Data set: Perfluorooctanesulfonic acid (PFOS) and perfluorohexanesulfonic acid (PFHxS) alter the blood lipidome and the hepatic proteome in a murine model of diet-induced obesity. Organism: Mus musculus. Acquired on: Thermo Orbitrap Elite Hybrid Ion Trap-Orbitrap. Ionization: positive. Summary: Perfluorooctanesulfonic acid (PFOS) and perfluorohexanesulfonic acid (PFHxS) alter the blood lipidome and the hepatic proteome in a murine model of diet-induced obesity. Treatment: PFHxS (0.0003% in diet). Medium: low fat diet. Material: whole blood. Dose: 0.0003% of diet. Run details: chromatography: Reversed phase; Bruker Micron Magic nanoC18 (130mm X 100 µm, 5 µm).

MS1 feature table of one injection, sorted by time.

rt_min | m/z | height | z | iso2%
47.28 | 429.481 | 3.5e3 | - | -
47.28 | 685.186 | 3.5e3 | - | -
47.28 | 428.674 | 3.3e3 | - | -
47.28 | 355.384 | 3.3e3 | - | -
47.28 | 355.572 | 2.8e3 | - | -
47.28 | 354.723 | 2.7e3 | - | -
47.28 | 429.658 | 2.7e3 | - | -
47.28 | 355.522 | 2.6e3 | - | -
47.28 | 553.334 | 2.3e3 | - | -
47.28 | 355.344 | 2.3e3 | - | -
47.28 | 428.622 | 2.3e3 | - | -
47.28 | 429.546 | 2.1e3 | - | -
47.28 | 428.660 | 2.0e3 | - | -
47.35 | 685.434 | 3.5e3 | - | -
47.35 | 354.716 | 2.8e3 | - | -
47.35 | 354.735 | 2.6e3 | - | -
47.35 | 428.479 | 2.4e3 | - | -
47.35 | 355.412 | 2.3e3 | - | -
47.35 | 850.250 | 2.3e3 | - | -
47.35 | 355.661 | 2.1e3 | - | -
47.35 | 400.038 | 1.6e3 | - | -
47.41 | 355.400 | 2.4e3 | - | -
47.41 | 428.653 | 2.3e3 | - | -
47.49 | 439.203 | 1.1e4 | 1 | -
47.49 | 354.776 | 2.9e3 | - | -
47.49 | 935.221 | 2.4e3 | - | -
47.49 | 1227.297 | 1.7e3 | - | -
47.56 | 402.988 | 4.7e3 | - | -
47.56 | 354.647 | 3.9e3 | - | -
47.56 | 428.527 | 3.5e3 | - | -
47.56 | 354.668 | 2.9e3 | - | -
47.56 | 354.687 | 2.7e3 | - | -
47.56 | 354.621 | 2.7e3 | - | -
47.56 | 666.462 | 2.6e3 | - | -
47.56 | 355.452 | 2.4e3 | - | -
47.56 | 787.108 | 2.3e3 | - | -
47.56 | 355.631 | 1.9e3 | - | -
47.63 | 355.449 | 3.8e3 | - | -
47.63 | 354.681 | 2.8e3 | - | -
47.66 | 354.702 | 3.6e3 | - | -
47.66 | 354.544 | 2.9e3 | - | -
47.66 | 769.132 | 1.7e3 | - | -
47.69 | 355.472 | 3.1e3 | - | -
47.69 | 354.641 | 2.4e3 | - | -
47.69 | 953.214 | 1.7e3 | - | -
47.75 | 429.653 | 4.3e3 | - | -
47.75 | 354.813 | 3.5e3 | - | -
47.75 | 429.583 | 2.7e3 | - | -
47.75 | 429.717 | 2.1e3 | - | -
47.75 | 390.113 | 1.4e3 | - | -
47.78 | 354.653 | 3.2e3 | - | -
47.78 | 429.688 | 2.3e3 | - | -
47.78 | 449.121 | 2.2e3 | - | -
47.83 | 355.435 | 2.2e3 | - | -
47.83 | 355.445 | 2.0e3 | - | -
47.85 | 355.334 | 7.0e3 | - | -
47.85 | 429.442 | 6.5e3 | - | -
47.85 | 355.509 | 4.4e3 | - | -
47.85 | 429.671 | 4.3e3 | - | -
47.85 | 429.511 | 4.0e3 | - | -
47.85 | 797.160 | 3.9e3 | - | -
47.85 | 428.512 | 3.9e3 | - | -
47.85 | 383.044 | 3.7e3 | - | -
47.85 | 411.133 | 3.3e3 | - | -
47.85 | 428.458 | 3.2e3 | - | -
47.85 | 429.789 | 3.2e3 | - | -
47.85 | 354.711 | 3.1e3 | - | -
47.85 | 421.993 | 3.0e3 | - | -
47.85 | 354.598 | 2.8e3 | - | -
47.85 | 429.711 | 2.7e3 | - | -
47.85 | 355.425 | 2.7e3 | - | -
47.85 | 355.549 | 2.7e3 | - | -
47.85 | 428.637 | 2.5e3 | - | -
47.85 | 355.431 | 2.5e3 | - | -
47.85 | 355.806 | 2.5e3 | - | -
47.85 | 355.615 | 2.3e3 | - | -
47.91 | 427.922 | 5.7e3 | - | -
47.91 | 355.600 | 4.2e3 | - | -
47.91 | 354.543 | 4.1e3 | - | -
47.91 | 355.539 | 3.8e3 | - | -
47.91 | 355.348 | 3.7e3 | - | -
47.91 | 355.388 | 3.6e3 | - | -
47.91 | 768.134 | 3.5e3 | - | -
47.91 | 355.353 | 3.0e3 | - | -
47.91 | 432.264 | 2.9e3 | - | -
47.91 | 428.599 | 2.9e3 | - | -
47.91 | 354.589 | 2.8e3 | - | -
47.91 | 428.614 | 2.5e3 | - | -
47.91 | 619.135 | 2.1e3 | - | -
47.91 | 501.629 | 2.0e3 | - | -
47.91 | 354.746 | 2.0e3 | - | -
47.91 | 517.122 | 1.9e3 | - | -
47.91 | 428.377 | 1.6e3 | - | -
47.98 | 428.741 | 5.9e3 | - | -
47.98 | 355.372 | 3.1e3 | - | -
47.98 | 429.489 | 3.1e3 | - | -
47.98 | 640.091 | 3.1e3 | - | -
47.98 | 354.763 | 2.4e3 | - | -
47.98 | 504.593 | 2.4e3 | - | -
47.98 | 429.753 | 2.2e3 | - | -
47.98 | 355.561 | 2.1e3 | - | -
47.98 | 473.023 | 1.9e3 | - | -
48.05 | 355.498 | 2.5e3 | - | -
48.05 | 355.408 | 2.3e3 | - | -
48.05 | 355.610 | 2.0e3 | - | -
48.12 | 364.357 | 3.3e3 | - | -
48.12 | 428.732 | 2.1e3 | - | -
48.12 | 355.657 | 1.7e3 | - | -
48.19 | 354.661 | 3.4e3 | - | -
48.19 | 543.135 | 3.2e3 | - | -
48.26 | 934.219 | 8.0e3 | - | -
48.26 | 429.614 | 3.9e3 | - | -
48.26 | 852.228 | 3.5e3 | - | -
48.26 | 428.542 | 3.4e3 | - | -
48.26 | 428.564 | 3.3e3 | - | -
48.26 | 428.471 | 3.0e3 | - | -
48.26 | 354.730 | 2.3e3 | - | -
48.45 | 355.459 | 3.4e3 | - | -
48.45 | 787.108 | 1.8e3 | - | -
48.51 | 428.710 | 3.1e3 | - | -
48.51 | 354.781 | 3.1e3 | - | -
48.51 | 354.756 | 2.8e3 | - | -
48.51 | 935.220 | 2.6e3 | - | -
48.51 | 1220.343 | 2.3e3 | - | -
48.51 | 842.154 | 2.3e3 | - | -
48.51 | 649.667 | 2.2e3 | - | -
48.58 | 1173.253 | 2.2e3 | - | -
48.58 | 772.583 | 2.1e3 | - | -
48.64 | 810.598 | 1.9e3 | - | -
48.71 | 367.336 | 1.3e4 | 1 | -
48.71 | 354.725 | 4.4e3 | - | -
48.71 | 429.736 | 3.4e3 | - | -
48.71 | 429.538 | 3.2e3 | - | -
48.71 | 399.039 | 3.0e3 | - | -
48.78 | 384.041 | 5.8e3 | - | -
48.78 | 354.636 | 4.8e3 | - | -
48.78 | 429.554 | 4.8e3 | - | -
48.78 | 355.526 | 4.5e3 | - | -
48.78 | 429.673 | 4.0e3 | - | -
48.78 | 429.488 | 3.9e3 | - | -
48.78 | 428.687 | 3.3e3 | - | -
48.78 | 478.997 | 2.9e3 | - | -
48.78 | 1192.301 | 2.7e3 | - | -
48.84 | 428.617 | 3.5e3 | - | -
48.84 | 355.409 | 3.5e3 | - | -
48.84 | 354.715 | 3.2e3 | - | -
48.91 | 429.633 | 4.5e3 | - | -
48.98 | 354.192 | 9.3e3 | - | -
48.98 | 370.085 | 4.2e3 | - | -
49.05 | 493.049 | 1.3e4 | - | -
49.05 | 636.161 | 9.6e3 | 1 | -
49.05 | 400.005 | 8.5e3 | - | -
49.05 | 442.011 | 5.6e3 | - | -
49.05 | 354.805 | 5.5e3 | - | -
49.05 | 429.659 | 5.2e3 | - | -
49.05 | 420.031 | 5.0e3 | - | -
49.05 | 428.568 | 4.9e3 | - | -
49.05 | 355.443 | 4.8e3 | - | -
49.05 | 399.390 | 4.7e3 | - | -
49.05 | 355.500 | 4.4e3 | - | -
49.05 | 354.812 | 3.1e3 | - | -
49.11 | 374.080 | 1.3e4 | - | -
49.11 | 450.113 | 9.6e3 | - | -
49.11 | 1334.344 | 9.2e3 | - | -
49.11 | 631.111 | 8.0e3 | - | -
49.11 | 1336.343 | 7.7e3 | - | -
49.11 | 404.979 | 6.1e3 | - | -
49.11 | 509.503 | 6.0e3 | - | -
49.11 | 429.717 | 5.5e3 | - | -
49.11 | 541.119 | 5.5e3 | - | -
49.11 | 567.067 | 5.3e3 | - | -
49.11 | 428.465 | 4.5e3 | - | -
49.11 | 624.198 | 4.5e3 | - | -
49.11 | 392.293 | 4.2e3 | - | -
49.11 | 566.053 | 4.1e3 | - | -
49.11 | 355.480 | 3.8e3 | - | -
49.11 | 385.347 | 3.8e3 | - | -
49.11 | 914.193 | 3.5e3 | - | -
49.18 | 1095.256 | 1.2e4 | - | -
49.18 | 375.077 | 9.3e3 | - | -
49.18 | 788.609 | 7.9e3 | - | -
49.18 | 383.101 | 6.6e3 | - | -
49.18 | 354.675 | 6.4e3 | - | -
49.18 | 457.120 | 6.3e3 | - | -
49.18 | 699.057 | 6.2e3 | - | -
49.18 | 547.402 | 6.1e3 | - | -
49.18 | 361.031 | 6.1e3 | - | -
49.18 | 478.997 | 5.4e3 | - | -
49.18 | 508.084 | 5.2e3 | - | -
49.18 | 652.193 | 4.9e3 | - | -
49.18 | 355.473 | 4.8e3 | - | -
49.18 | 354.750 | 4.5e3 | - | -
49.18 | 355.339 | 4.3e3 | - | -
49.18 | 633.149 | 4.2e3 | - | -
49.18 | 355.532 | 4.2e3 | - | -
49.18 | 354.614 | 4.2e3 | - | -
49.18 | 411.133 | 3.9e3 | - | -
49.18 | 429.519 | 3.8e3 | - | -
49.18 | 782.224 | 3.5e3 | - | -
49.18 | 355.423 | 3.4e3 | - | -
49.18 | 396.420 | 3.3e3 | - | -
49.18 | 443.068 | 2.9e3 | - | -
49.25 | 931.201 | 1.2e4 | 1 | -
49.25 | 803.158 | 1.0e4 | - | -
49.25 | 363.022 | 7.7e3 | - | -
49.25 | 567.069 | 7.3e3 | - | -
49.25 | 608.987 | 7.3e3 | - | -
49.25 | 428.562 | 6.6e3 | - | -
49.25 | 355.466 | 6.0e3 | - | -
49.25 | 419.316 | 5.7e3 | - | -
49.25 | 428.577 | 5.4e3 | - | -
49.25 | 1192.301 | 4.9e3 | - | -
49.25 | 355.453 | 4.3e3 | - | -
49.25 | 403.019 | 4.1e3 | - | -
49.25 | 971.244 | 3.6e3 | - | -
49.25 | 744.589 | 3.4e3 | - | -
49.32 | 569.383 | 6.1e3 | - | -
49.38 | 360.067 | 6.5e3 | - | -
49.51 | 558.151 | 1.0e4 | - | -
49.51 | 354.806 | 5.5e3 | - | -
49.51 | 950.197 | 5.3e3 | - | -
49.51 | 491.089 | 5.0e3 | - | -
49.51 | 603.534 | 3.4e3 | - | -
49.65 | 428.527 | 4.9e3 | - | -
49.72 | 523.132 | 1.3e4 | - | -
49.72 | 435.078 | 1.2e4 | - | -
49.72 | 427.924 | 1.2e4 | - | -
49.72 | 354.193 | 1.0e4 | - | -
49.72 | 504.593 | 9.1e3 | - | -
49.72 | 730.158 | 9.0e3 | - | -
49.72 | 429.438 | 8.5e3 | - | -
49.72 | 487.076 | 7.5e3 | - | -
49.72 | 501.629 | 7.3e3 | - | -
49.72 | 384.987 | 6.4e3 | - | -
49.72 | 428.545 | 5.8e3 | - | -
49.72 | 640.071 | 4.4e3 | - | -
49.72 | 429.549 | 4.4e3 | - | -
49.72 | 429.480 | 3.9e3 | - | -
49.78 | 354.700 | 3.5e3 | - | -
49.91 | 485.151 | 7.5e3 | - | -
49.91 | 370.355 | 6.8e3 | - | -
49.91 | 402.021 | 5.8e3 | - | -
49.91 | 607.619 | 5.3e3 | - | -
49.91 | 460.988 | 5.2e3 | - | -
49.91 | 1337.342 | 5.0e3 | - | -
49.91 | 683.006 | 4.0e3 | - | -
49.98 | 428.738 | 7.1e3 | - | -
49.98 | 355.339 | 5.5e3 | - | -
50.04 | 931.201 | 1.3e4 | - | -
50.04 | 565.053 | 1.1e4 | - | -
50.04 | 433.064 | 9.3e3 | - | -
50.04 | 444.105 | 8.2e3 | - | -
50.12 | 640.089 | 1.1e4 | - | -
50.12 | 414.063 | 1.1e4 | - | -
50.12 | 551.502 | 1.1e4 | - | -
50.12 | 1118.282 | 9.9e3 | - | -
50.12 | 713.090 | 9.8e3 | - | -
50.12 | 625.036 | 9.7e3 | - | -
50.12 | 1023.214 | 8.2e3 | - | -
50.12 | 1025.215 | 8.1e3 | - | -
50.12 | 1024.237 | 8.0e3 | - | -
50.12 | 698.058 | 7.7e3 | - | -
50.12 | 748.187 | 7.0e3 | - | -
50.12 | 1065.207 | 6.5e3 | - | -
50.12 | 1333.344 | 6.4e3 | - | -
50.12 | 384.041 | 4.8e3 | - | -
50.18 | 766.159 | 1.3e4 | - | -
50.18 | 354.347 | 1.1e4 | - | -
50.18 | 423.324 | 9.2e3 | - | -
50.25 | 385.117 | 7.2e3 | - | -
50.31 | 933.199 | 1.3e4 | 1 | -
50.31 | 477.999 | 1.3e4 | - | -
50.31 | 669.173 | 1.1e4 | - | -
50.31 | 697.057 | 9.6e3 | - | -
50.31 | 768.173 | 9.6e3 | - | -
50.31 | 552.019 | 9.5e3 | - | -
50.31 | 769.169 | 9.5e3 | - | -
50.31 | 795.219 | 8.6e3 | - | -
50.31 | 491.035 | 8.4e3 | - | -
50.31 | 1062.228 | 7.5e3 | - | -
50.31 | 384.334 | 7.4e3 | - | -
50.31 | 487.075 | 6.9e3 | - | -
50.31 | 358.048 | 6.9e3 | - | -
50.31 | 647.164 | 6.7e3 | - | -
50.31 | 462.949 | 6.6e3 | - | -
50.31 | 765.211 | 6.3e3 | - | -
50.31 | 383.044 | 6.3e3 | - | -
50.31 | 825.212 | 6.2e3 | - | -
50.31 | 429.612 | 5.8e3 | - | -
50.31 | 455.313 | 5.6e3 | - | -
50.31 | 559.130 | 5.4e3 | - | -
50.31 | 485.113 | 5.0e3 | - | -
50.38 | 459.136 | 1.3e4 | - | -
50.38 | 633.149 | 1.3e4 | - | -
50.38 | 550.627 | 1.3e4 | - | -
50.38 | 517.122 | 1.3e4 | - | -
50.38 | 932.200 | 1.3e4 | - | -
50.38 | 730.573 | 1.3e4 | - | -
50.38 | 400.379 | 1.3e4 | - | -
50.38 | 449.096 | 1.3e4 | - | -
50.38 | 762.179 | 1.2e4 | 1 | 60
50.38 | 1191.302 | 1.2e4 | - | -
50.38 | 639.070 | 1.2e4 | - | -
50.38 | 1335.343 | 1.2e4 | - | -
50.38 | 786.128 | 1.2e4 | 1 | -
50.38 | 541.119 | 1.1e4 | 1 | -
50.38 | 820.207 | 1.1e4 | - | -
50.38 | 452.076 | 1.1e4 | - | -
50.38 | 603.137 | 1.1e4 | - | -
50.38 | 661.179 | 1.1e4 | - | -
50.38 | 368.425 | 1.1e4 | - | -
50.38 | 615.192 | 1.1e4 | - | -
50.38 | 748.574 | 1.0e4 | - | -
50.38 | 549.057 | 1.0e4 | - | -
50.38 | 670.154 | 9.9e3 | - | -
50.38 | 594.600 | 9.5e3 | - | -
50.38 | 764.638 | 9.4e3 | - | -
50.38 | 839.173 | 9.3e3 | - | -
50.38 | 790.245 | 9.0e3 | - | -
50.38 | 980.276 | 9.0e3 | 1 | -
50.38 | 478.190 | 9.0e3 | - | -
50.38 | 509.097 | 8.9e3 | - | -
50.38 | 1300.317 | 8.6e3 | - | -
50.38 | 476.040 | 8.3e3 | - | -
50.38 | 1024.215 | 8.0e3 | - | -
50.38 | 836.197 | 7.8e3 | - | -
50.38 | 770.605 | 7.7e3 | - | -
50.38 | 471.135 | 7.3e3 | - | -
50.38 | 531.102 | 7.1e3 | - | -
50.38 | 604.139 | 6.9e3 | - | -
50.38 | 771.078 | 6.4e3 | - | -
50.65 | 397.117 | 1.1e4 | - | -
50.65 | 768.587 | 5.8e3 | - | -
50.65 | 812.615 | 4.4e3 | - | -
50.65 | 457.083 | 4.1e3 | - | -
50.65 | 414.057 | 3.7e3 | - | -
50.65 | 455.349 | 3.3e3 | - | -
50.72 | 472.098 | 4.2e3 | - | -
50.79 | 702.212 | 3.2e3 | - | -
50.79 | 453.122 | 3.1e3 | - | -
50.86 | 752.605 | 1.3e4 | - | -
50.86 | 360.323 | 1.3e4 | - | -
50.86 | 720.589 | 1.2e4 | - | -
50.86 | 366.373 | 1.1e4 | - | -
50.86 | 381.297 | 9.4e3 | - | -
50.86 | 706.536 | 6.1e3 | - | -
50.86 | 814.557 | 6.1e3 | - | -
50.86 | 482.323 | 5.9e3 | - | -
50.86 | 814.629 | 5.7e3 | - | -
50.86 | 812.669 | 5.5e3 | - | -
50.86 | 790.534 | 5.3e3 | - | -
50.86 | 395.367 | 4.3e3 | - | -
50.86 | 765.525 | 4.1e3 | - | -
50.86 | 917.160 | 3.7e3 | 1 | -
50.86 | 738.646 | 3.6e3 | - | -
50.86 | 794.603 | 3.5e3 | - | -
50.93 | 353.267 | 5.9e3 | - | -
50.93 | 623.501 | 3.2e3 | - | -
51.00 | 475.341 | 3.4e3 | - | -
51.21 | 480.308 | 3.3e3 | - | -
51.21 | 399.326 | 2.5e3 | - | -
51.21 | 829.552 | 1.9e3 | - | -
51.29 | 438.297 | 3.5e3 | - | -
51.29 | 918.538 | 3.1e3 | - | -
51.29 | 382.301 | 2.1e3 | - | -
51.29 | 395.352 | 1.9e3 | - | -
51.35 | 718.537 | 1.9e3 | - | -
51.35 | 692.557 | 1.7e3 | - | -
51.42 | 780.551 | 9.8e3 | 1 | -
51.42 | 756.552 | 8.8e3 | 1 | -
51.42 | 725.555 | 7.7e3 | 1 | -
51.42 | 524.370 | 6.2e3 | - | -
51.42 | 804.550 | 5.0e3 | - | -
51.42 | 788.521 | 4.5e3 | 1 | -
51.42 | 828.549 | 4.0e3 | - | -
51.42 | 798.561 | 4.0e3 | - | -
51.42 | 740.555 | 3.2e3 | - | -
51.42 | 756.589 | 3.2e3 | - | -
51.42 | 752.556 | 3.0e3 | - | -
51.42 | 769.590 | 2.2e3 | - | -
51.42 | 822.562 | 2.2e3 | - | -
51.42 | 391.320 | 1.9e3 | - | -
51.42 | 836.196 | 1.8e3 | - | -
51.50 | 516.305 | 3.6e3 | - | -
51.50 | 785.651 | 3.4e3 | - | -
51.50 | 705.579 | 3.4e3 | - | -
51.50 | 832.581 | 2.9e3 | 1 | -
51.50 | 754.536 | 2.8e3 | - | -
51.50 | 804.260 | 2.7e3 | - | -
51.50 | 414.270 | 1.6e3 | - | -
51.57 | 811.666 | 5.9e3 | - | -
51.57 | 776.578 | 5.0e3 | 1 | -
51.57 | 764.594 | 2.7e3 | - | -
51.57 | 774.563 | 2.1e3 | - | -
51.57 | 707.540 | 2.1e3 | - | -
51.64 | 468.308 | 3.1e3 | - | -
51.64 | 398.386 | 1.9e3 | - | -
51.64 | 840.573 | 1.7e3 | - | -
51.72 | 390.277 | 3.0e3 | - | -
51.72 | 385.274 | 1.4e3 | - | -
